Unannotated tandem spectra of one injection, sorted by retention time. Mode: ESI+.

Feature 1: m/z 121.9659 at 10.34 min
MZ 121.966 I 999; MZ 104.601 I 43

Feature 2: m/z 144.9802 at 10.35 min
MZ 121.966 I 999; MZ 144.982 I 359; MZ 131.961 I 102; MZ 123.965 I 18; MZ 122.972 I 11

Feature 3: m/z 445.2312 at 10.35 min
MZ 443.301 I 999; MZ 399.232 I 389; MZ 443.258 I 178; MZ 230.196 I 173; MZ 177.944 I 162; MZ 270.087 I 151; MZ 291.973 I 146; MZ 91.055 I 130

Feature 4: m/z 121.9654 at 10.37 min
MZ 121.966 I 999; MZ 107.058 I 27; MZ 103.952 I 18

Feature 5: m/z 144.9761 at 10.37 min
MZ 121.966 I 999; MZ 131.961 I 122; MZ 122.969 I 19; MZ 123.965 I 16

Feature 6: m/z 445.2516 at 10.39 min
MZ 443.299 I 999; MZ 387.205 I 180; MZ 199.054 I 117; MZ 376.993 I 117; MZ 177.092 I 107; MZ 124.088 I 97; MZ 284.142 I 97; MZ 310.235 I 97; MZ 361.809 I 97; MZ 398.258 I 97; MZ 443.405 I 97; MZ 355.157 I 93; MZ 387.174 I 88

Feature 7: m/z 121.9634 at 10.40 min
MZ 121.967 I 999; MZ 98.951 I 21

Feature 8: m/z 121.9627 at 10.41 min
MZ 121.966 I 999; MZ 122.095 I 73; MZ 121.092 I 33; MZ 122.071 I 22

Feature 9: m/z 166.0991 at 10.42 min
MZ 166.096 I 999; MZ 124.087 I 536; MZ 148.087 I 118; MZ 83.061 I 57; MZ 123.090 I 47; MZ 148.109 I 44; MZ 125.092 I 43; MZ 125.076 I 37; MZ 126.069 I 37; MZ 150.065 I 34; MZ 84.046 I 32

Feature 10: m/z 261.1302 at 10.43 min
MZ 261.129 I 999; MZ 87.977 I 60; MZ 202.940 I 53

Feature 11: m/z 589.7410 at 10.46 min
MZ 589.744 I 999; MZ 587.548 I 620; MZ 587.410 I 414; MZ 81.029 I 117; MZ 199.139 I 89; MZ 587.471 I 89; MZ 243.178 I 77; MZ 195.019 I 75; MZ 286.207 I 73; MZ 586.518 I 73; MZ 323.294 I 70; MZ 454.019 I 70; MZ 217.182 I 68; MZ 533.293 I 63; MZ 98.984 I 58; MZ 518.989 I 58; MZ 587.792 I 58; MZ 401.229 I 56

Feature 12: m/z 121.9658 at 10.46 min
MZ 121.965 I 999; MZ 108.947 I 18

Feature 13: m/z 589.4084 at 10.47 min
MZ 589.406 I 999; MZ 587.553 I 525; MZ 173.152 I 169; MZ 587.403 I 128; MZ 115.113 I 109; MZ 162.998 I 103; MZ 266.872 I 80; MZ 214.153 I 70; MZ 101.072 I 60; MZ 292.924 I 60; MZ 437.216 I 58; MZ 498.940 I 56; MZ 282.300 I 54; MZ 473.281 I 54; MZ 148.015 I 51; MZ 286.206 I 51; MZ 587.037 I 51; MZ 586.389 I 47

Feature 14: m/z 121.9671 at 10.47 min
MZ 121.966 I 999; MZ 122.097 I 52; MZ 122.072 I 26

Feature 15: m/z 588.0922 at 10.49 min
MZ 299.156 I 999; MZ 305.207 I 703; MZ 585.484 I 611; MZ 311.293 I 537; MZ 457.824 I 537; MZ 450.259 I 518; MZ 582.981 I 518; MZ 156.077 I 500; MZ 301.248 I 481; MZ 80.949 I 462; MZ 519.255 I 462; MZ 231.193 I 444; MZ 495.181 I 425; MZ 383.274 I 407; MZ 495.301 I 407; MZ 585.957 I 407; MZ 277.068 I 388; MZ 585.433 I 370

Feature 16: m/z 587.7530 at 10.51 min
MZ 440.358 I 999; MZ 563.374 I 815; MZ 81.030 I 734; MZ 322.970 I 632; MZ 584.717 I 591; MZ 558.020 I 489; MZ 90.976 I 469; MZ 173.155 I 469; MZ 116.117 I 448; MZ 221.138 I 448; MZ 546.003 I 448; MZ 175.076 I 408; MZ 539.517 I 408; MZ 567.506 I 408; MZ 569.526 I 408; MZ 301.217 I 387; MZ 348.279 I 387; MZ 457.408 I 387

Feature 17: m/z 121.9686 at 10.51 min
MZ 121.965 I 999; MZ 103.953 I 30

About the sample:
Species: Homo sapiens
Instrument: maXis impact HD
Material: stool (fecal swab)
Extract: 90% ethanol-water
Method: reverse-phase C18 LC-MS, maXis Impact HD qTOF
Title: American Gut Phase 1 - Metabolomics
